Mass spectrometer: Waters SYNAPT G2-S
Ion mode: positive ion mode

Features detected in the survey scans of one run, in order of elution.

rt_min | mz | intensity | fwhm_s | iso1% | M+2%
13.93 | 204.396 | 3.9e2 | 28 | - | -
13.93 | 223.870 | 3.8e2 | 15 | - | -
13.93 | 215.904 | 3.8e2 | 28 | - | -
13.93 | 220.925 | 3.5e2 | 53 | - | -
13.93 | 292.855 | 3.4e2 | 43 | - | -
13.93 | 309.850 | 3.4e2 | 45 | - | -
13.93 | 410.763 | 2.9e2 | 40 | - | -
13.93 | 226.893 | 2.8e2 | 36 | - | -
13.93 | 112.977 | 2.6e2 | 25 | - | -
13.93 | 323.832 | 2.5e2 | 36 | - | -
13.93 | 328.806 | 2.4e2 | 36 | - | -
13.99 | 218.866 | 1.4e3 | 45 | - | -
13.99 | 135.992 | 1.4e3 | 60 | - | -
13.99 | 172.862 | 1.2e3 | 45 | - | -
13.99 | 260.862 | 9.0e2 | 36 | - | -
13.99 | 210.408 | 8.0e2 | 33 | - | -
13.99 | 259.864 | 5.9e2 | 40 | - | -
13.99 | 263.865 | 5.8e2 | 33 | - | -
13.99 | 187.405 | 5.5e2 | 33 | - | -
13.99 | 174.877 | 5.2e2 | 36 | - | -
13.99 | 128.951 | 4.6e2 | 48 | - | -
13.99 | 232.865 | 4.6e2 | 40 | - | -
13.99 | 269.840 | 4.4e2 | 28 | - | -
13.99 | 196.410 | 3.9e2 | 56 | - | -
13.99 | 402.801 | 3.9e2 | 36 | - | -
13.99 | 279.842 | 3.4e2 | 20 | - | -
13.99 | 231.895 | 2.4e2 | 23 | - | -
13.99 | 176.934 | 1.8e2 | 23 | - | -
13.99 | 451.785 | 1.7e2 | 15 | - | -
14.06 | 219.929 | 1.0e3 | 44 | - | -
14.06 | 408.852 | 6.2e2 | 48 | - | -
14.06 | 156.966 | 4.7e2 | 48 | - | -
14.06 | 238.936 | 4.5e2 | 36 | - | -
14.06 | 248.357 | 4.2e2 | 40 | - | -
14.06 | 169.914 | 4.0e2 | 28 | - | -
14.06 | 369.830 | 3.9e2 | 21 | - | -
14.06 | 239.855 | 3.9e2 | 48 | - | -
14.06 | 261.855 | 3.7e2 | 43 | - | -
14.06 | 190.871 | 2.5e2 | 48 | - | -
14.12 | 168.917 | 6.5e2 | 56 | - | -
14.12 | 128.971 | 5.2e2 | 36 | - | -
14.12 | 160.950 | 5.2e2 | 36 | - | -
14.12 | 276.883 | 4.9e2 | 48 | - | -
14.12 | 180.425 | 3.6e2 | 36 | - | -
14.12 | 187.907 | 3.3e2 | 31 | - | -
14.12 | 194.927 | 3.0e2 | 44 | - | -
14.12 | 235.870 | 2.7e2 | 51 | - | -
14.12 | 252.872 | 2.5e2 | 61 | - | -
14.20 | 295.838 | 8.1e2 | 40 | - | -
14.20 | 169.931 | 6.5e2 | 40 | - | -
14.20 | 226.394 | 6.1e2 | 40 | - | -
14.20 | 201.403 | 3.7e2 | 31 | - | -
14.20 | 182.932 | 3.4e2 | 25 | - | -
14.20 | 214.897 | 3.2e2 | 23 | - | -
14.20 | 396.794 | 2.8e2 | 36 | - | -
14.20 | 278.842 | 2.7e2 | 44 | - | -
14.26 | 453.783 | 9.3e2 | 53 | - | -
14.26 | 291.857 | 5.0e2 | 43 | - | -
14.26 | 189.866 | 3.1e2 | 36 | - | -
14.34 | 237.938 | 1.0e3 | 56 | - | -
14.34 | 192.922 | 3.4e2 | 28 | - | -
14.34 | 151.947 | 2.8e2 | 23 | - | -
14.34 | 225.855 | 2.7e2 | 33 | - | -
14.34 | 461.741 | 2.2e2 | 49 | - | -
14.34 | 324.830 | 2.2e2 | 20 | - | -
14.34 | 249.398 | 2.0e2 | 33 | - | -
14.40 | 210.940 | 3.4e2 | 20 | - | -
14.40 | 297.868 | 1.8e2 | 41 | - | -
14.45 | 298.851 | 4.0e2 | 33 | - | -
14.45 | 158.118 | 3.9e2 | 40 | - | -
14.53 | 307.941 | 1.9e2 | 23 | - | -
14.59 | 291.867 | 2.2e2 | 36 | - | -
14.73 | 211.927 | 3.5e2 | 68 | - | -
